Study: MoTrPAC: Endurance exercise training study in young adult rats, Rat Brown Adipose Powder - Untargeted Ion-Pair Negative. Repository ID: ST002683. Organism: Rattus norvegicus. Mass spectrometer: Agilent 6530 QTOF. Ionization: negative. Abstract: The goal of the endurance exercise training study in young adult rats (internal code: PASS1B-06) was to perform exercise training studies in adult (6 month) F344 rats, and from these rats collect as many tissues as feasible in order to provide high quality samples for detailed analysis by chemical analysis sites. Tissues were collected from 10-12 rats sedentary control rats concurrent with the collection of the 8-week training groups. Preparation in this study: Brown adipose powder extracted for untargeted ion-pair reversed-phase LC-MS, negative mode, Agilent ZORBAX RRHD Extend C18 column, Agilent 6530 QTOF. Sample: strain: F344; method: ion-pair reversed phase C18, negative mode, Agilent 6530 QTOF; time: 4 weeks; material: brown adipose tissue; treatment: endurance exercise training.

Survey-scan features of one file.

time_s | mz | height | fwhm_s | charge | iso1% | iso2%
67 | 1073.019 | 7.7e3 | 6 | 1 | 61 | -
67 | 991.014 | 7.3e3 | 7 | - | - | -
67 | 618.950 | 7.1e3 | 10 | - | - | -
67 | 1187.926 | 6.6e3 | 9 | - | - | -
67 | 744.881 | 6.1e3 | 4 | - | - | -
67 | 926.868 | 6.1e3 | 4 | - | - | -
67 | 1092.878 | 5.6e3 | 5 | - | - | -
67 | 1059.043 | 5.4e3 | 7 | - | - | -
67 | 1097.935 | 5.3e3 | 6 | - | - | -
67 | 1044.948 | 5.2e3 | 10 | - | - | -
67 | 911.894 | 5.2e3 | 4 | - | - | -
67 | 909.013 | 4.8e3 | 7 | - | - | -
67 | 617.065 | 4.5e3 | 6 | - | - | -
67 | 732.903 | 4.3e3 | 7 | - | - | -
67 | 976.043 | 4.1e3 | 5 | - | - | -
67 | 1010.873 | 3.6e3 | 4 | - | - | -
67 | 1126.957 | 3.3e3 | 6 | - | - | -
67 | 881.023 | 3.2e3 | 5 | - | - | -
67 | 1061.009 | 2.3e3 | 5 | - | - | -
68 | 977.042 | 6.9e3 | 7 | - | - | -
68 | 781.081 | 6.1e3 | 4 | - | - | -
68 | 533.067 | 6.0e3 | 5 | - | - | -
68 | 1157.024 | 5.4e3 | 7 | - | - | -
68 | 862.089 | 4.5e3 | 5 | - | - | -
68 | 705.042 | 4.2e3 | 5 | - | - | -
68 | 1043.070 | 4.0e3 | 5 | - | - | -
68 | 721.017 | 3.9e3 | 4 | - | - | -
69 | 943.084 | 9.1e3 | 7 | - | - | -
69 | 1091.993 | 5.8e3 | 7 | - | - | -
69 | 1027.971 | 4.4e3 | 7 | - | - | -
69 | 1009.111 | 3.3e3 | 7 | - | - | -
71 | 116.929 | 5.4e3 | 4 | - | - | -
73 | 359.120 | 1.1e4 | 3 | - | - | -
73 | 161.046 | 4.5e3 | 5 | - | - | -
74 | 375.154 | 1.0e4 | 4 | - | - | -
74 | 345.143 | 8.9e3 | 4 | - | - | -
74 | 268.104 | 5.2e3 | 5 | - | - | -
74 | 632.256 | 4.8e3 | 3 | - | - | -
74 | 127.052 | 4.7e3 | 4 | - | - | -
74 | 150.079 | 3.4e3 | 4 | - | - | -
